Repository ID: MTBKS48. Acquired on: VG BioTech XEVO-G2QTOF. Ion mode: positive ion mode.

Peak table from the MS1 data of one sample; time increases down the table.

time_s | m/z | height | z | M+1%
254 | 682.178 | 5.1e2 | - | -
254 | 1076.161 | 4.8e2 | - | -
254 | 223.060 | 4.4e2 | - | -
254 | 342.094 | 3.4e2 | - | -
254 | 342.082 | 4.1e2 | - | -
254 | 186.957 | 3.5e2 | - | -
254 | 1361.320 | 3.4e2 | - | -
254 | 229.976 | 3.3e2 | - | -
255 | 545.127 | 6.5e2 | - | -
255 | 326.063 | 4.6e2 | - | -
255 | 317.106 | 4.6e2 | - | -
255 | 395.011 | 3.6e2 | - | -
255 | 731.133 | 3.3e2 | - | -
255 | 815.150 | 7.1e2 | - | -
255 | 369.091 | 5.0e2 | 1 | 39
255 | 384.120 | 4.6e2 | - | -
255 | 194.056 | 4.3e2 | - | -
255 | 393.078 | 4.1e2 | - | -
255 | 137.062 | 8.6e2 | - | -
255 | 342.087 | 7.2e2 | - | -
255 | 275.056 | 5.0e2 | - | -
255 | 392.065 | 3.5e2 | - | -
255 | 231.065 | 9.2e2 | 1 | 21
255 | 514.103 | 6.9e2 | - | -
255 | 395.000 | 4.3e2 | - | -
255 | 209.043 | 7.4e2 | - | -
255 | 546.135 | 4.2e2 | - | -
255 | 545.132 | 6.7e2 | - | -
255 | 531.116 | 4.3e2 | - | -
255 | 257.101 | 5.8e2 | - | -
255 | 384.111 | 5.0e2 | - | -
255 | 160.075 | 4.4e2 | - | -
255 | 123.044 | 3.7e2 | - | -
255 | 562.167 | 3.6e2 | - | -
255 | 459.111 | 3.3e2 | - | -
255 | 317.099 | 3.3e2 | - | -
255 | 1019.237 | 4.8e2 | - | -
255 | 391.074 | 4.8e2 | - | -
255 | 229.973 | 4.1e2 | - | -
256 | 419.155 | 5.6e2 | - | -
256 | 458.120 | 5.5e2 | - | -
256 | 221.083 | 4.9e2 | - | -
256 | 219.101 | 4.1e2 | - | -
256 | 988.214 | 3.5e2 | - | -
256 | 177.050 | 5.2e2 | - | -
256 | 350.009 | 4.9e2 | - | -
256 | 815.171 | 3.6e2 | - | -
256 | 127.038 | 4.8e2 | - | -
256 | 469.184 | 3.8e2 | - | -
256 | 275.052 | 5.4e2 | - | -
256 | 679.139 | 7.6e2 | - | -
256 | 465.213 | 6.8e2 | - | -
256 | 209.047 | 5.1e2 | - | -
256 | 473.076 | 4.8e2 | - | -
256 | 442.137 | 4.0e2 | - | -
256 | 160.078 | 3.6e2 | - | -
256 | 561.149 | 6.4e2 | - | -
256 | 194.055 | 3.9e2 | - | -
256 | 814.170 | 3.6e2 | - | -
257 | 177.053 | 4.5e2 | - | -
257 | 331.120 | 8.7e2 | - | -
257 | 458.113 | 5.0e2 | - | -
257 | 148.045 | 3.6e2 | - | -
257 | 231.063 | 4.3e2 | - | -
257 | 207.139 | 4.0e2 | - | -
257 | 225.081 | 8.1e2 | - | -
257 | 186.957 | 5.2e2 | - | -
257 | 207.134 | 3.6e2 | - | -
257 | 472.063 | 3.5e2 | - | -
257 | 545.122 | 3.4e2 | - | -
257 | 155.074 | 3.6e2 | - | -
257 | 1182.320 | 4.9e2 | - | -
257 | 473.069 | 3.6e2 | - | -
257 | 197.119 | 4.7e2 | - | -
257 | 573.276 | 4.5e2 | - | -
257 | 169.975 | 3.5e2 | - | -
258 | 177.055 | 4.2e2 | - | -
258 | 436.183 | 6.2e2 | - | -
258 | 517.141 | 9.0e2 | - | -
258 | 339.070 | 8.6e2 | - | -
258 | 363.069 | 4.8e2 | - | -
258 | 341.075 | 4.4e2 | - | -
258 | 735.075 | 3.5e2 | - | -
258 | 649.147 | 3.8e2 | 1 | 29
258 | 176.048 | 7.2e2 | - | -
258 | 335.161 | 4.8e2 | - | -
259 | 395.004 | 3.9e2 | - | -
259 | 435.024 | 7.3e2 | - | -
259 | 469.183 | 6.4e2 | - | -
259 | 186.961 | 3.4e2 | - | -
259 | 176.044 | 6.3e2 | - | -
259 | 512.166 | 3.5e2 | - | -
259 | 358.116 | 6.6e2 | - | -
259 | 379.094 | 6.3e2 | - | -
259 | 512.149 | 4.0e2 | - | -
259 | 518.139 | 3.3e2 | - | -
259 | 341.081 | 7.2e2 | - | -
259 | 209.066 | 5.4e2 | - | -
259 | 325.054 | 6.6e2 | - | -
260 | 225.072 | 4.7e2 | - | -
260 | 110.020 | 3.8e2 | - | -
260 | 369.111 | 3.3e2 | - | -
260 | 649.129 | 4.6e2 | - | -
260 | 287.053 | 3.7e2 | - | -
261 | 339.071 | 6.8e2 | - | -
261 | 163.041 | 4.8e2 | - | -
261 | 169.978 | 5.8e2 | - | -
261 | 186.954 | 5.4e2 | - | -
261 | 341.136 | 6.2e2 | - | -
261 | 209.152 | 4.0e2 | - | -
261 | 513.099 | 6.7e2 | - | -
261 | 325.059 | 4.3e2 | 1 | 20
261 | 279.091 | 3.6e2 | - | -
261 | 130.966 | 5.5e2 | - | -
261 | 383.115 | 5.3e2 | 1 | 38
261 | 128.953 | 3.4e2 | - | -
262 | 208.067 | 7.3e2 | - | -
262 | 513.102 | 7.5e2 | - | -
262 | 169.982 | 3.8e2 | - | -
262 | 178.029 | 3.5e2 | - | -
262 | 177.054 | 4.2e2 | - | -
262 | 205.088 | 3.3e2 | - | -
263 | 649.126 | 3.4e2 | - | -
263 | 355.117 | 7.8e2 | - | -
263 | 325.114 | 4.3e2 | - | -
263 | 340.081 | 4.5e2 | - | -
263 | 340.077 | 4.3e2 | - | -
264 | 178.036 | 9.1e2 | - | -
264 | 513.110 | 4.4e2 | - | -
264 | 208.070 | 5.0e2 | 1 | 18
264 | 648.121 | 5.3e2 | - | -
264 | 325.108 | 3.6e2 | - | -
264 | 331.117 | 4.5e2 | - | -
264 | 178.033 | 3.7e2 | - | -
264 | 383.113 | 3.5e2 | - | -
265 | 169.977 | 6.6e2 | - | -
265 | 647.143 | 7.5e2 | - | -
265 | 128.954 | 3.5e2 | - | -
265 | 133.104 | 4.0e2 | - | -
265 | 186.956 | 7.8e2 | - | -
265 | 335.063 | 4.1e2 | - | -
266 | 317.054 | 6.8e2 | - | -
266 | 513.097 | 3.6e2 | - | -
266 | 231.050 | 3.3e2 | - | -
266 | 169.978 | 5.6e2 | - | -
266 | 154.990 | 3.9e2 | - | -
266 | 182.083 | 3.9e2 | - | -
267 | 191.034 | 4.5e2 | - | -
267 | 133.101 | 8.6e2 | - | -
267 | 648.125 | 4.4e2 | - | -
267 | 335.060 | 7.4e2 | - | -
267 | 128.951 | 5.5e2 | - | -
267 | 231.057 | 3.4e2 | - | -
267 | 182.080 | 4.4e2 | - | -
267 | 186.957 | 7.8e2 | - | -
267 | 182.985 | 4.2e2 | - | -
268 | 111.021 | 4.0e2 | - | -
268 | 110.021 | 3.6e2 | - | -
268 | 237.113 | 9.4e2 | - | -
269 | 130.967 | 5.6e2 | - | -
269 | 648.131 | 4.2e2 | - | -
270 | 203.113 | 7.6e2 | - | -
270 | 209.154 | 7.4e2 | - | -
270 | 748.322 | 3.4e2 | 1 | 40
271 | 182.986 | 3.5e2 | - | -
271 | 355.112 | 4.4e2 | - | -
271 | 747.327 | 7.9e2 | - | -
271 | 191.146 | 4.6e2 | - | -
271 | 648.122 | 4.2e2 | - | -
271 | 154.990 | 4.7e2 | - | -
271 | 355.120 | 4.3e2 | - | -
272 | 355.119 | 3.8e2 | - | -
272 | 325.108 | 3.7e2 | - | -
272 | 647.109 | 3.6e2 | - | -
272 | 186.959 | 5.2e2 | - | -
273 | 169.977 | 5.4e2 | - | -
273 | 111.017 | 3.7e2 | - | -
273 | 517.168 | 3.4e2 | - | -
273 | 289.005 | 4.4e2 | - | -
273 | 197.116 | 3.9e2 | - | -
273 | 155.075 | 3.7e2 | - | -
274 | 197.081 | 3.9e2 | - | -
274 | 487.118 | 4.0e2 | 1 | 49
274 | 346.112 | 3.4e2 | - | -
274 | 137.060 | 7.1e2 | - | -
274 | 647.137 | 7.9e2 | - | -
275 | 335.059 | 3.5e2 | - | -
275 | 123.044 | 6.9e2 | - | -
275 | 155.070 | 5.6e2 | - | -
275 | 367.043 | 5.1e2 | - | -
275 | 191.141 | 3.7e2 | - | -
275 | 163.038 | 4.4e2 | - | -
275 | 149.023 | 4.0e2 | - | -
275 | 781.329 | 3.4e2 | 1 | 62
276 | 127.039 | 5.0e2 | - | -
276 | 700.275 | 4.1e2 | - | -
276 | 231.049 | 3.7e2 | - | -
276 | 111.021 | 4.6e2 | - | -
276 | 279.094 | 3.4e2 | - | -
276 | 176.109 | 5.7e2 | - | -
